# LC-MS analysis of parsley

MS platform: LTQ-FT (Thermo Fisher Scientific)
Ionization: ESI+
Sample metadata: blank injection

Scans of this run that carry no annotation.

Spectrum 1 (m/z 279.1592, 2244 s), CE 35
strong (>30%): 204.866 149.047 167.027
medium (5-30%): 261.180 237.891 201.189 255.731 233.085 251.120 236.159 223.040
weak (<5%): 243.117 269.927 235.159 202.955 249.012 169.139 110.891 94.978 123.071 259.203 151.199 221.052 99.123 102.064 192.055

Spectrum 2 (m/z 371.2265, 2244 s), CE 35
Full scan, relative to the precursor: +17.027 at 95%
strong (>30%): 353.072 132.977 177.119 309.182
medium (5-30%): 283.233 264.871 329.383 327.400 330.029 325.311 221.173 355.277 269.173 239.098 129.042 284.114 354.370 335.189 255.072 356.058 324.678
weak (<5%): 146.983 160.854 231.169 179.207 333.056 286.922 117.143

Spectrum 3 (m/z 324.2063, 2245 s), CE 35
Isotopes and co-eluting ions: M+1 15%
strong (>30%): 268.151
weak (<5%): 212.171

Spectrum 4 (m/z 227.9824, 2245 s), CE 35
strong (>30%): 186.879
weak (<5%): 210.057

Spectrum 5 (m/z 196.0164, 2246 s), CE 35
strong (>30%): 138.030 154.924
medium (5-30%): 138.964 178.052 133.091 89.100 150.976 151.932
weak (<5%): 163.141 110.098 184.185 135.037 164.044 168.218 176.992 172.809 174.806 119.078 120.137 113.045 179.129

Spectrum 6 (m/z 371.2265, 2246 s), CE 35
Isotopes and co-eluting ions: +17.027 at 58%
strong (>30%): 133.104 283.169 177.064 353.298 329.922 355.125 327.298 265.095 325.006 146.847
medium (5-30%): 309.302 311.891 259.011 352.344 128.914 221.171 329.269 340.793 237.102 354.217 187.190 174.983 241.106 328.059 299.355 176.189 195.116 219.116

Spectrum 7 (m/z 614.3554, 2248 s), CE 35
strong (>30%): 596.073 589.463 486.812 596.723 601.247 554.813 593.508 568.428 570.412
medium (5-30%): 597.334 496.320 572.919 482.065 579.103 230.131 525.641 489.831 362.293 567.431 457.051 529.315 577.994 412.300 509.132

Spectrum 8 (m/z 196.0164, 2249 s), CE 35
strong (>30%): 138.032 154.856
medium (5-30%): 139.060 151.133 178.083 152.047
weak (<5%): 133.108 110.062 172.973 177.099 168.213 98.051 181.949 89.033 94.977 82.949 160.927 134.112 162.983 118.908 169.017 80.918

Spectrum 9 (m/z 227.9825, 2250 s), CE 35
strong (>30%): 186.947
weak (<5%): 209.115

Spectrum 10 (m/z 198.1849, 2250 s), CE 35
strong (>30%): 83.043 97.037 156.989 121.041 80.987 95.041 107.065 111.048 69.011 180.124 92.981 128.132 100.012
medium (5-30%): 114.040 156.112 125.032 67.021 85.937 109.057 70.979 72.057 78.950 163.036 142.023 135.061 85.054 139.103 123.062

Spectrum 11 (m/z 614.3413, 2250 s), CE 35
strong (>30%): 595.747 552.752 478.007 500.744 605.759 596.473 594.565
medium (5-30%): 576.100 589.076 568.553 487.172 517.876 443.377 564.323 541.834 557.423

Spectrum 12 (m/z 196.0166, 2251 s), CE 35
strong (>30%): 138.046 154.967
medium (5-30%): 139.063 151.066 178.073 151.928 133.004
weak (<5%): 177.002 163.149 109.929 89.029 119.100 172.951 170.024 180.123 81.037 179.091 167.100 136.002 134.043 121.094 68.895 112.979 111.002 123.971

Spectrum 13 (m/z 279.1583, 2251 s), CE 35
strong (>30%): 204.958 166.906 149.008 260.968
medium (5-30%): 237.858 201.101
weak (<5%): 251.110 257.959 223.018 177.168 225.963 185.158 231.225 202.892 215.200 221.211 123.083 263.088 259.093 234.063

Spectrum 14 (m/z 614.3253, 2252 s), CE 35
strong (>30%): 605.356 596.214 445.755 393.291 572.758 459.262 510.047 513.243 586.786
medium (5-30%): 356.276 489.463 271.100 568.426 420.891 596.954 366.810 482.867

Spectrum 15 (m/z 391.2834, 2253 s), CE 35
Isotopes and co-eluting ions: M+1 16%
strong (>30%): 149.054 150.058
medium (5-30%): 350.794 374.031 346.912 374.966 279.858 168.124 167.044 278.858 357.150 364.373 383.129 348.188 377.135 345.985 311.018 261.189 295.176
weak (<5%): 354.130 312.957 322.142 369.119 262.026 295.874 259.994 319.801 355.873

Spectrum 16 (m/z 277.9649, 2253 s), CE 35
strong (>30%): 236.811 235.200
medium (5-30%): 260.035 259.035 268.885 220.992
weak (<5%): 171.954 230.831 249.948 223.917 171.220 133.037 191.076 219.106 195.080 201.073 249.083 161.867 243.022 220.171 151.018 161.191 232.919 221.934 177.181 231.783 260.897

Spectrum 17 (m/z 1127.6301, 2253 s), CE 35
strong (>30%): 1092.648

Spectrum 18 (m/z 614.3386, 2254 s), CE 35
strong (>30%): 605.876 577.683 589.770 567.942 554.593
medium (5-30%): 420.315 596.440 570.918 579.101 591.945 543.936 556.231 595.226 572.687

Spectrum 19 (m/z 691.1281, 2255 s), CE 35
strong (>30%): 644.899 673.983 673.048 531.890 431.285 447.401 270.998 610.963 634.126
medium (5-30%): 617.926 654.037 430.141 491.044

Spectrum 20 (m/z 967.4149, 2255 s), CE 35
strong (>30%): 949.286 905.112 925.743 689.729 950.162
medium (5-30%): 910.685 911.497

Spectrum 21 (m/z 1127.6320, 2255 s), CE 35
strong (>30%): 1033.725

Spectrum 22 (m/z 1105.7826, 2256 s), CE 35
strong (>30%): 1085.582 1065.678

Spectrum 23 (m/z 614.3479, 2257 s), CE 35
strong (>30%): 572.820 596.944 600.818 432.355 577.145 561.202 573.487
medium (5-30%): 359.297 244.306 568.766 521.054 579.394 479.423 224.972 476.155 187.148

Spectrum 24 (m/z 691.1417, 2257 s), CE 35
strong (>30%): 667.582 673.084 594.788 670.477
medium (5-30%): 649.823 665.784 603.776 630.489 628.327 595.472 562.549 566.526 602.587 474.434

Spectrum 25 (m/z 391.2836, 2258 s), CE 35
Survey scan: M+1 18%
strong (>30%): 148.979 374.091 150.071 280.003
medium (5-30%): 350.917 374.969 166.847 351.915 114.030 261.154 347.052 349.025
weak (<5%): 310.350 275.815 372.070 279.147 235.183 330.150 383.032 316.228 357.286 364.165 185.070 228.993 287.040 245.082 250.908 311.038

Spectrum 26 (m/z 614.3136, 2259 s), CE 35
strong (>30%): 605.073 596.311 602.988 575.888
medium (5-30%): 567.870 591.742 508.966 500.150 538.053 545.280 372.266 515.093 561.560 587.149 554.232 597.204 578.913
weak (<5%): 311.383 577.891 590.786 586.097

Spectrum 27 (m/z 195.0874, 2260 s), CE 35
strong (>30%): 137.986
medium (5-30%): 177.019 88.910 151.094 133.055
weak (<5%): 162.961 153.930 106.994 110.079 139.125 135.116 109.101

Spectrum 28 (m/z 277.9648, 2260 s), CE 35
strong (>30%): 235.217
medium (5-30%): 260.079 259.227 231.073 203.112 201.107 254.981 233.162
weak (<5%): 161.143 247.836 217.202 172.162 191.232 234.053 263.929 219.150 249.171 232.055 221.045 246.057 223.183 192.925 180.171 254.063 166.001 194.078 175.207

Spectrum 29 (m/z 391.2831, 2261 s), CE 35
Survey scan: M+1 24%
strong (>30%): 148.957 149.976 279.979
medium (5-30%): 373.854 279.210 350.890 167.025 377.725 260.315 328.825 288.252 347.090 261.804
weak (<5%): 170.198 348.825 233.754 216.248 336.094 183.218 346.015 132.826 376.951 263.297 287.064 304.340 302.872 167.868 333.909

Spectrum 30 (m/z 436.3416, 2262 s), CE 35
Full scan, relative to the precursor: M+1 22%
strong (>30%): 391.263 390.656
medium (5-30%): 394.909 279.162 419.365
weak (<5%): 417.916 355.085 416.289 315.033 237.229 400.661 337.369 332.351 167.117 349.214 176.886

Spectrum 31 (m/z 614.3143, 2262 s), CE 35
strong (>30%): 596.135 578.072 595.025 601.626 597.127 569.510
medium (5-30%): 557.701 567.954 220.979 449.857 588.063 464.107 552.293 572.677 584.452 522.402 592.790 586.749

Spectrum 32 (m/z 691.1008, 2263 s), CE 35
strong (>30%): 532.008 624.656 673.070 652.803 678.748 644.907 627.008
medium (5-30%): 635.968 676.321 453.367 665.661 654.732 600.711 646.913 673.671 632.297 640.905 345.030 649.814

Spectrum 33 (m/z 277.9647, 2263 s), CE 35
strong (>30%): 236.770 235.157
medium (5-30%): 260.135 231.098 233.207
weak (<5%): 191.192 257.221 216.077 161.100 248.969 254.912 219.920 219.039 192.900 201.147 242.281 158.058 215.115 261.241 247.946 171.060 232.115 250.213 175.103

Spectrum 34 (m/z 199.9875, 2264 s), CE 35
strong (>30%): 158.902
weak (<5%): 157.994 182.135

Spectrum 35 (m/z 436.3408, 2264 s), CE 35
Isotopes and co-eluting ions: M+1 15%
strong (>30%): 391.084
medium (5-30%): 419.143 395.072 421.128
weak (<5%): 149.166 390.397 417.951 309.321 373.273 382.969 278.772 254.944 393.787 408.067 434.838 414.184 290.216

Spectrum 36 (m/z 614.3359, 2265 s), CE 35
strong (>30%): 547.931 567.875 568.550 605.628 478.317 599.170 358.971 551.956 518.941 596.552 579.127 569.578
medium (5-30%): 573.306 595.693 597.882 515.218 305.051 593.517 584.780 570.998

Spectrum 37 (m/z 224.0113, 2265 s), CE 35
strong (>30%): 182.924
medium (5-30%): 207.118 206.064 153.042
weak (<5%): 196.050 200.917 151.961 154.126 208.058 148.962 96.992 204.033 208.773 164.065 117.025 131.063 178.201

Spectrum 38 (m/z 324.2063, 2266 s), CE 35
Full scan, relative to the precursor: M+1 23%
strong (>30%): 268.175
weak (<5%): 212.124

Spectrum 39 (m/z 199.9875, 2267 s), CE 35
strong (>30%): 158.846
weak (<5%): 182.033

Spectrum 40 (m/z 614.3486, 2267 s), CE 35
strong (>30%): 329.206 596.463 567.913 595.850 568.938 584.234 594.703 605.593 599.510
medium (5-30%): 518.326 353.866 571.040 573.756 573.019 589.900 558.864 532.198 597.171 297.274 551.783 365.257 451.893 598.874

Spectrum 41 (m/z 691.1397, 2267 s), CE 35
strong (>30%): 621.024 681.846 655.050 674.058 646.511 649.627 542.492 469.148 673.234 465.362 606.333
medium (5-30%): 674.869 575.937

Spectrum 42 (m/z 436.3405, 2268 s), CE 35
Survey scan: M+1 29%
strong (>30%): 391.131
medium (5-30%): 390.326 428.250 418.338 394.818
weak (<5%): 148.980 424.424 279.103 419.297 412.736 166.980 377.309 392.958 353.179 255.306 346.168 404.029

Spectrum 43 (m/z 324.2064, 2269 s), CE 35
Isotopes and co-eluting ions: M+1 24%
strong (>30%): 268.184
weak (<5%): 212.103

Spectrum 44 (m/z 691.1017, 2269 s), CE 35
strong (>30%): 673.091 663.997
medium (5-30%): 658.634 650.784 663.296 452.119 647.053

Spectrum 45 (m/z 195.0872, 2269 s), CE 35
strong (>30%): 138.005
medium (5-30%): 177.056 133.092 88.985 151.011 153.981
weak (<5%): 110.054 180.136 107.115 121.894 151.971 124.049

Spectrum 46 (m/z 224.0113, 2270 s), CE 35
strong (>30%): 182.910
medium (5-30%): 207.172 200.861 153.129 206.107 208.109
weak (<5%): 195.212 180.099 111.088 151.980 178.140 195.876 205.133 123.104 144.095 165.153 196.800 153.970 192.158 177.213 135.974

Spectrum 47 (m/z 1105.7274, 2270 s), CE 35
strong (>30%): 1087.723 897.875 1055.394
medium (5-30%): 683.232

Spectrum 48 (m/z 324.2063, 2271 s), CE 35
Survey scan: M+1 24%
strong (>30%): 268.179
weak (<5%): 212.139

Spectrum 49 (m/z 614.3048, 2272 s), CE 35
strong (>30%): 595.717 567.864 511.838 596.361 572.831 428.772 534.597 522.073 588.362
medium (5-30%): 425.119 599.831 266.004 585.744 503.690 603.610 514.570 568.576 569.617 570.548 364.006 586.826 375.079 597.009

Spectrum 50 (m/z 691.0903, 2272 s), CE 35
strong (>30%): 673.236 430.185
medium (5-30%): 653.815 668.275 633.025 604.842 476.861 331.127 652.343 559.141 538.305 649.818
weak (<5%): 645.075

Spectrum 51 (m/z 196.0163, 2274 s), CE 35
strong (>30%): 137.990 154.892
medium (5-30%): 139.046 178.179 151.053 151.988 177.224
weak (<5%): 89.016 133.051 163.120 134.041 109.943 179.089 89.997 172.921 168.181 159.968 112.119 106.963 184.123 135.030
